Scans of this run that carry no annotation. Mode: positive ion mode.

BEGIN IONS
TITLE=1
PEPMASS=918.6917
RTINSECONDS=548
783.5761 13
677.9762 31
576.5736 21
471.4444 17
265.2745 23
264.2688 100
184.0747 19
119.0918 18
END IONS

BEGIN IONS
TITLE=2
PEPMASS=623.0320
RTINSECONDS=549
623.0324 100
558.0156 35
541.0098 13
540.0065 100
478.9875 4
477.9900 42
475.9941 25
457.9830 7
455.9889 17
415.9738 13
413.9769 14
393.9714 23
353.9551 6
351.9594 8
333.9505 4
331.9535 12
290.9294 4
289.9435 7
END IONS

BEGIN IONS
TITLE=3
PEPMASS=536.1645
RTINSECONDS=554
415.0387 13
359.0266 16
345.9752 10
344.9754 24
301.0593 16
300.0624 24
299.3045 6
299.0607 100
283.2787 5
283.0306 5
282.2789 28
281.0524 14
240.0981 5
239.0965 11
225.0410 11
223.0620 8
167.0545 46
149.0464 8
END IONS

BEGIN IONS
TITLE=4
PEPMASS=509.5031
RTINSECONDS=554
509.5067 4
311.3062 11
311.0482 5
310.3076 37
283.2857 12
282.2795 84
281.2947 20
271.2760 7
255.2475 15
254.2480 100
253.2624 17
243.2420 9
227.2210 11
226.2148 61
225.2324 11
175.1147 6
155.0378 6
109.1043 4
END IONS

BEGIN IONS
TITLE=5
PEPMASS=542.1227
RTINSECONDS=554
542.1232 100
419.0321 4
347.9669 2
346.9712 2
329.9719 4
311.2907 3
302.0579 7
301.0578 7
300.0634 10
286.0249 2
285.0247 3
284.2856 2
283.2890 5
255.1490 2
239.0965 2
169.0493 3
167.0576 2
103.0753 2
END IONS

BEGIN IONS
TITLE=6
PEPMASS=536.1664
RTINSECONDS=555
415.0362 9
359.0330 24
346.9703 7
344.9740 17
326.9609 9
301.0623 15
300.0614 30
299.3053 9
299.0611 100
283.0460 10
282.2780 82
281.2932 14
281.0510 15
264.2687 29
239.0971 10
225.0438 14
223.0588 11
167.0562 52
END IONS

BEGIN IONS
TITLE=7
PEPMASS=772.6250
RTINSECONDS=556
754.6115 5
629.5500 6
628.5433 7
593.5696 6
592.5661 9
576.5657 10
575.5576 10
574.5492 14
342.3102 6
328.3185 6
310.3084 8
282.2765 8
265.2688 25
264.2684 100
252.2689 19
185.0769 5
184.0728 82
161.0935 5
END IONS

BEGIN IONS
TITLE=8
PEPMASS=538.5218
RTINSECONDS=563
300.3053 7
299.3071 23
299.0700 5
284.2809 3
283.2840 30
282.2785 100
281.2959 22
265.2699 13
264.2681 61
252.2698 11
217.2037 3
213.1979 4
97.1023 3
END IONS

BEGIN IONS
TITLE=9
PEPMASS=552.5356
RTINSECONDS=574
550.6245 36
313.2873 4
298.2692 5
296.2517 4
295.2707 5
283.2768 6
282.2824 18
279.2874 3
278.2843 14
270.2421 5
267.2772 4
266.2765 6
265.2737 25
264.2687 100
252.2682 15
250.2504 9
223.0555 4
END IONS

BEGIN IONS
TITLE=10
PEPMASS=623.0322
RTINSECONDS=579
623.0323 98
559.0159 5
558.0171 36
541.0078 12
540.0067 100
478.9893 5
477.9892 39
475.9930 26
457.9828 6
455.9882 18
415.9728 13
413.9758 14
395.9670 5
393.9710 20
351.9593 8
333.9492 4
331.9554 11
289.9430 7
END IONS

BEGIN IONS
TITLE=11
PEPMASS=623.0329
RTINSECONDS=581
623.0312 100
558.0170 28
541.0109 9
540.0054 91
478.9850 4
477.9897 36
475.9945 18
457.9836 6
455.9878 18
415.9722 14
413.9778 12
393.9697 18
373.9645 4
353.9566 5
351.9591 7
331.9545 9
289.9440 6
287.9506 4
END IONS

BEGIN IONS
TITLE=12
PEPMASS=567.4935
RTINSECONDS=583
567.4998 100
565.4868 6
564.3928 4
327.3293 5
312.3134 5
311.3186 9
310.3106 62
300.3080 6
299.3096 14
284.2880 6
283.2871 15
282.2785 57
281.2936 6
264.2666 10
241.0803 4
161.0911 4
END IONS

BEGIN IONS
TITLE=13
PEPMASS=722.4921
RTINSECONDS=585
685.4341 35
665.4611 4
664.4570 18
663.4540 45
609.3977 7
608.3947 31
607.3909 79
553.3358 7
552.3313 35
551.3287 100
497.2724 5
496.2694 26
495.2656 92
440.2090 4
439.2024 16
END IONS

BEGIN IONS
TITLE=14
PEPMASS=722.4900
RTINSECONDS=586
685.4360 29
665.4592 4
664.4567 16
663.4536 38
609.3986 6
608.3939 31
607.3910 75
553.3343 6
552.3320 33
551.3281 100
497.2733 5
496.2690 28
495.2652 96
440.2083 4
439.2035 16
END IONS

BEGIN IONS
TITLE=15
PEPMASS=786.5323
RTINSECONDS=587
664.4569 9
663.4546 20
609.4014 4
608.3938 10
607.3925 29
552.3311 17
551.3262 37
496.2700 10
495.2656 27
439.1997 6
184.0734 38
125.0821 19
124.0872 100
123.0964 4
END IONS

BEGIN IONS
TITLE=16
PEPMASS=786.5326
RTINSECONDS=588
783.5624 4
664.4672 4
663.4569 10
608.3950 6
607.3843 10
560.5237 5
552.3173 5
551.3271 16
496.2682 4
495.2674 12
265.2675 8
185.0798 9
184.0738 100
146.9796 3
125.0838 11
124.0874 47
123.0899 4
END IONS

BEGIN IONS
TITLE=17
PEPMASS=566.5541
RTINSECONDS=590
327.3347 3
311.3132 4
310.3112 14
283.2824 4
282.2781 31
265.2711 23
264.2684 100
252.2701 9
END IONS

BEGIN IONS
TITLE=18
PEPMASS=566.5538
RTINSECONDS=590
327.3410 3
310.3115 13
292.2974 4
284.2934 3
283.2836 5
282.2791 29
265.2730 17
264.2688 100
252.2673 13
END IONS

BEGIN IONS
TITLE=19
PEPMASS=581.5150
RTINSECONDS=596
581.5084 100
579.4984 6
579.3579 5
527.2126 4
282.2851 5
189.0120 6
133.9817 7
117.9737 5
END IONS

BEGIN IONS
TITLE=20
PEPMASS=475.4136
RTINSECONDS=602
251.0462 4
205.1251 3
164.1174 10
163.1117 48
150.0638 8
149.0598 42
121.0659 11
115.9662 3
109.1047 3
108.0558 7
107.0500 100
END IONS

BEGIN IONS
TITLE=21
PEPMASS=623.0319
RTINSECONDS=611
623.0325 77
558.0178 31
541.0110 12
540.0059 100
477.9885 37
475.9951 20
457.9858 5
455.9860 20
415.9731 16
413.9781 15
393.9710 20
353.9549 5
352.9455 5
351.9590 7
333.9491 4
331.9516 11
311.9507 4
289.9425 5
END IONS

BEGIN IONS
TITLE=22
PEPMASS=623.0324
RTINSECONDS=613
623.0322 100
558.0168 33
541.0089 11
540.0062 100
477.9890 41
475.9929 23
457.9852 7
455.9882 19
415.9727 14
413.9786 12
393.9695 26
353.9558 6
351.9583 10
331.9542 12
291.9363 6
290.9263 6
289.9432 8
287.9453 6
END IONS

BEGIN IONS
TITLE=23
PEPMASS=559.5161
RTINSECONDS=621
559.5138 100
557.4308 8
397.3283 6
288.8668 7
246.9779 7
199.0263 5
174.9940 8
173.0159 8
172.9846 5
END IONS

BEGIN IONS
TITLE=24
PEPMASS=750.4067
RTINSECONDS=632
712.3834 14
711.3791 48
710.3834 41
709.3798 100
END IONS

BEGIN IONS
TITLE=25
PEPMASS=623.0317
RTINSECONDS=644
623.0325 100
559.0165 7
558.0179 30
541.0169 10
540.0046 84
478.9798 7
477.9904 33
475.9956 21
457.9863 8
455.9885 18
415.9721 11
413.9776 17
393.9677 21
351.9593 8
331.9565 9
291.9355 6
289.9460 9
287.9473 6
END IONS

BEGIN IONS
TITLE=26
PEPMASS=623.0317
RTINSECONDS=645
623.0328 86
558.0165 30
541.0063 11
540.0055 100
478.9849 7
477.9892 39
475.9912 23
457.9814 8
455.9859 14
415.9704 15
413.9778 19
395.9689 9
393.9689 29
351.9595 9
331.9546 13
311.9464 6
289.9456 8
125.9920 6
END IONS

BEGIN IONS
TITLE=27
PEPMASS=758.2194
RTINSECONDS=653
429.0893 16
415.0370 19
361.0311 16
360.0269 24
359.0275 70
357.0635 12
355.0723 27
344.9795 12
341.0152 12
301.0608 19
300.0629 34
299.0620 100
281.0531 19
240.0960 16
239.0968 68
225.0428 32
184.0734 50
167.0560 65
END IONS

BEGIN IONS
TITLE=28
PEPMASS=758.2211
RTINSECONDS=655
503.1104 14
429.0885 17
416.0378 10
415.0359 29
360.0289 19
359.0278 59
355.0693 33
344.9759 11
301.0611 13
300.0610 28
299.0623 100
285.0094 12
281.0527 12
240.0971 13
239.0958 42
225.0441 28
184.0738 30
167.0547 45
END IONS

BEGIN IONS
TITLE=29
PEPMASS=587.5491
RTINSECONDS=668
587.5505 100
490.9997 5
476.9896 6
448.0714 5
382.9786 5
367.2448 5
246.0861 6
239.0643 5
217.0556 9
133.9767 7
END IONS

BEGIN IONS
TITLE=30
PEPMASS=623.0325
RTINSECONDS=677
623.0316 100
621.4189 14
559.0294 8
558.0156 41
541.0200 15
540.0062 96
477.9906 30
475.9907 24
457.9743 9
455.9885 23
415.9730 14
393.9686 26
371.9664 8
353.9542 8
351.9596 8
331.9523 18
329.9631 11
289.9483 8
END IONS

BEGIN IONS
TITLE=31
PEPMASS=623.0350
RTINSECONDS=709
623.0347 100
621.4224 13
558.0172 38
541.0143 12
540.0046 94
499.9746 8
477.9900 49
475.9897 21
455.9889 30
415.9725 21
413.9748 25
393.9665 36
352.9477 9
351.9613 13
331.9562 19
291.9356 10
290.9257 8
289.9473 10
END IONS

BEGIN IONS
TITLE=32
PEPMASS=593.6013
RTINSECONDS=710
591.3802 5
338.3397 9
327.3325 16
312.3123 6
311.3157 16
310.3091 100
309.3253 13
299.0709 5
164.9189 5
123.0490 5
95.0749 6
END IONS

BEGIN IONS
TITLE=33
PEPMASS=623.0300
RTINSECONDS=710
623.0310 89
621.4081 12
558.0161 33
541.0031 20
540.0054 100
477.9869 51
475.9939 20
455.9869 21
415.9693 21
411.9857 8
393.9742 30
391.9744 9
331.9555 17
287.9524 12
269.9316 8
248.9835 10
204.9688 7
125.9926 10
END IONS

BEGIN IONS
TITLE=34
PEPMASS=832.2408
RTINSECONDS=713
503.1016 12
429.0884 22
415.0359 32
359.0318 21
357.0704 20
356.0688 51
355.0691 100
344.9752 18
341.0156 10
301.0596 10
300.0613 18
299.0630 67
295.0983 9
285.0049 19
281.0487 14
240.0967 25
239.0960 69
167.0540 32
END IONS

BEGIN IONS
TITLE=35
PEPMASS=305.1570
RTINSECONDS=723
305.1549 100
212.2385 8
135.1090 2
END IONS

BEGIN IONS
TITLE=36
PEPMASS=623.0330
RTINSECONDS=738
623.0320 100
558.0146 33
541.0070 12
540.0073 96
477.9886 40
475.9924 19
455.9856 23
415.9724 15
413.9771 16
393.9700 24
353.9559 6
351.9625 10
333.9497 5
331.9538 13
309.9523 5
291.9389 4
289.9432 6
287.9436 5
END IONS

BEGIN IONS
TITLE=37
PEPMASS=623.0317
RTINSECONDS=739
623.0325 100
559.0192 5
558.0161 31
541.0086 11
540.0058 94
477.9877 37
475.9932 19
455.9856 17
415.9713 13
413.9748 15
393.9695 22
373.9616 5
351.9601 5
333.9488 6
331.9530 10
289.9439 6
END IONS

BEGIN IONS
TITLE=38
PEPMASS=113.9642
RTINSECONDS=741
108.0688 56
107.0626 49
100.9595 100
END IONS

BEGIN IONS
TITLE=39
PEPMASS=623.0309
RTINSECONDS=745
623.0312 95
558.0156 33
541.0076 12
540.0058 100
478.9919 5
477.9888 39
475.9930 25
457.9869 5
455.9876 20
415.9720 14
413.9773 15
393.9695 23
373.9634 5
353.9554 5
351.9598 11
331.9544 10
290.9280 6
289.9423 7
END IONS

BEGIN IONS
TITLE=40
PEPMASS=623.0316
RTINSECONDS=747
623.0311 87
558.0166 33
541.0078 11
540.0059 100
478.9825 4
477.9894 41
475.9921 21
457.9816 7
455.9870 19
415.9719 14
413.9772 14
393.9711 20
353.9549 4
351.9591 7
333.9497 4
331.9551 11
290.9256 4
289.9435 6
END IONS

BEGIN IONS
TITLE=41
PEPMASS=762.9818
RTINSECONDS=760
740.9630 10
739.9619 50
722.9496 15
721.9510 37
713.9661 13
711.9578 10
696.9750 16
695.9761 100
693.9553 10
678.9721 13
677.9659 64
675.9653 9
602.0222 37
540.0012 37
477.9948 11
266.9106 10
250.9355 10
184.0737 11
END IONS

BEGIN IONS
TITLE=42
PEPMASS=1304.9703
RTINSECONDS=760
1304.9661 13
852.9047 4
740.0043 4
724.9607 7
711.9628 12
705.9830 6
704.9647 5
703.9544 53
702.9622 11
701.9598 100
685.9585 10
684.9438 4
683.9452 6
623.0382 4
622.0312 15
296.9140 4
278.9014 4
220.9355 3
END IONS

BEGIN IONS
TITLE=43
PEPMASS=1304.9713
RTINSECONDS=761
1304.9651 21
997.4560 4
724.9774 7
712.9526 3
711.9490 9
705.9831 10
704.9765 4
703.9631 50
702.9695 12
701.9590 100
686.9509 4
685.9407 6
684.9526 4
683.9456 21
681.9653 4
623.0383 6
622.0341 22
308.9289 4
END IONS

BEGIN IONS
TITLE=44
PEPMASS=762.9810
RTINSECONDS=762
741.9778 11
739.9660 63
723.9821 11
722.9553 14
721.9620 50
719.9553 12
711.9639 13
705.9836 26
696.9843 19
695.9759 100
677.9594 89
622.0231 24
619.4385 10
602.0267 74
564.0283 13
540.0076 30
519.9979 11
250.9371 15
END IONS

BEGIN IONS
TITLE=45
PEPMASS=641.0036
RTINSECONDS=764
640.9997 24
631.0029 11
622.0349 23
603.0275 21
602.0234 100
595.7292 10
582.0226 12
549.1870 9
540.0049 13
517.7097 10
512.3481 10
477.9861 13
465.2409 10
422.8983 9
266.9084 22
END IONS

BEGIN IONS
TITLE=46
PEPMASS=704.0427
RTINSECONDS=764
646.0131 6
645.0038 9
644.0091 100
622.0317 11
608.0032 4
602.0179 19
582.0071 10
537.9959 4
512.9691 6
500.7267 5
488.7986 4
430.2530 5
295.9171 5
284.9211 6
266.9058 5
250.9395 6
191.9189 6
168.9384 5
END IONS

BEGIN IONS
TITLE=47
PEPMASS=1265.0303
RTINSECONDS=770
767.5807 3
646.0294 5
645.0167 17
644.0112 100
622.0272 23
END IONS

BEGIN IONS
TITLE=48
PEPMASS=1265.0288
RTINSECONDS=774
1117.1692 3
974.2126 3
933.0513 3
838.6688 4
812.5696 4
790.0220 4
767.9237 3
646.0201 5
645.0115 22
644.0112 100
622.0311 23
621.9737 4
140.0691 4
END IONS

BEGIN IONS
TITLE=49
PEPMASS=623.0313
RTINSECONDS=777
623.0323 100
558.0157 33
541.0078 13
540.0059 99
478.9839 4
477.9897 35
475.9947 22
457.9845 6
455.9883 20
415.9731 14
413.9769 14
393.9698 21
353.9568 4
351.9596 9
331.9541 11
329.9589 4
289.9438 6
287.9472 5
END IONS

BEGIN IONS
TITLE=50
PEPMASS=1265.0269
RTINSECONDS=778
705.9661 3
645.0131 24
644.0106 100
622.0293 22
END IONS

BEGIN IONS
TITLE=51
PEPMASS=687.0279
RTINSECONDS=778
675.9508 14
673.9504 7
653.9404 8
648.9883 16
647.9888 8
638.9837 7
622.0322 26
602.0245 100
582.0129 29
547.9070 7
540.0052 62
520.0031 21
499.9798 6
477.9832 6
457.9839 13
455.9919 7
351.9597 6
131.0033 8
END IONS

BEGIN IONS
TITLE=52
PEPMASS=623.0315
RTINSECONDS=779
623.0319 98
558.0163 36
541.0096 12
540.0065 100
478.9901 5
477.9896 39
475.9936 21
457.9822 7
455.9870 17
415.9727 14
413.9767 15
395.9662 5
393.9700 23
353.9555 4
351.9599 8
331.9539 10
289.9429 7
287.9492 4
END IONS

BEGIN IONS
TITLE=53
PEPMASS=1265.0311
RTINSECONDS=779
845.8523 3
646.0146 4
645.0074 23
644.0114 100
623.0341 6
622.0261 17
359.9489 3
END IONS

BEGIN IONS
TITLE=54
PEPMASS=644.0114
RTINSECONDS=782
644.0101 100
637.9791 14
622.0279 6
603.0385 9
602.0205 59
518.0007 6
505.8771 7
455.9855 9
451.7769 6
393.9812 9
351.9709 6
206.9697 6
END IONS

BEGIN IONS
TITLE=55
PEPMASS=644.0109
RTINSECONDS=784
644.0093 100
639.9626 5
602.0187 21
521.8378 4
517.9944 5
499.9910 6
390.9112 5
END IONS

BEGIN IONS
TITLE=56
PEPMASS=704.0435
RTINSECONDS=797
685.9758 5
645.0128 16
644.0085 100
622.0259 5
602.0311 17
449.0013 5
167.9477 5
END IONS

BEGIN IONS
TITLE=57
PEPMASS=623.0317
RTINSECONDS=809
623.0324 100
559.0195 4
558.0167 35
541.0083 12
540.0062 97
478.9890 4
477.9896 37
475.9939 21
457.9830 6
455.9875 19
415.9731 14
413.9773 13
393.9698 23
351.9599 10
333.9490 5
331.9533 10
289.9432 6
287.9465 4
END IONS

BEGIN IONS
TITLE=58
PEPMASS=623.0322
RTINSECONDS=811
623.0314 94
558.0171 35
541.0091 12
540.0060 100
478.9884 5
477.9891 37
475.9940 25
457.9851 7
455.9878 22
415.9728 13
413.9764 14
393.9699 23
373.9644 5
351.9594 8
333.9492 5
331.9536 12
289.9435 6
287.9481 5
END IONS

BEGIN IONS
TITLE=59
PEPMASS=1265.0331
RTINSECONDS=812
894.1776 5
645.0103 20
644.0087 100
622.0322 19
590.9271 5
END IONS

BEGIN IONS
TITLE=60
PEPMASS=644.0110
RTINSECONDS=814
644.0101 100
617.9651 5
603.0308 8
602.0265 18
518.0127 4
455.9809 6
420.7916 4
316.8858 5
277.0982 4
END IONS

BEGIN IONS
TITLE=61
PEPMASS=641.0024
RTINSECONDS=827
640.9988 14
621.0197 5
603.0234 17
602.0270 100
582.0151 6
518.0047 5
500.7213 5
414.8993 5
END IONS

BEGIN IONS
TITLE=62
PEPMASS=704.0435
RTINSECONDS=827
685.0079 5
645.0117 15
644.0148 100
622.0193 9
602.0228 35
END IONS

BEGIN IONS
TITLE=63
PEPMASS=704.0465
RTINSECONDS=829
645.0111 26
644.0091 100
602.0271 24
595.9650 5
END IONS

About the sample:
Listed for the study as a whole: Alouatta sara, Amazona leucocephala, apteryx mantelli, Arapaima gigas
Mass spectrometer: maXis
Sample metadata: extract: methanol (100%); order: pelecaniformes; method: positive ESI, C18, maXis qTOF; material: gall bladder
Dataset: BileAcid - AnimalExtracts 88 positive
Accession: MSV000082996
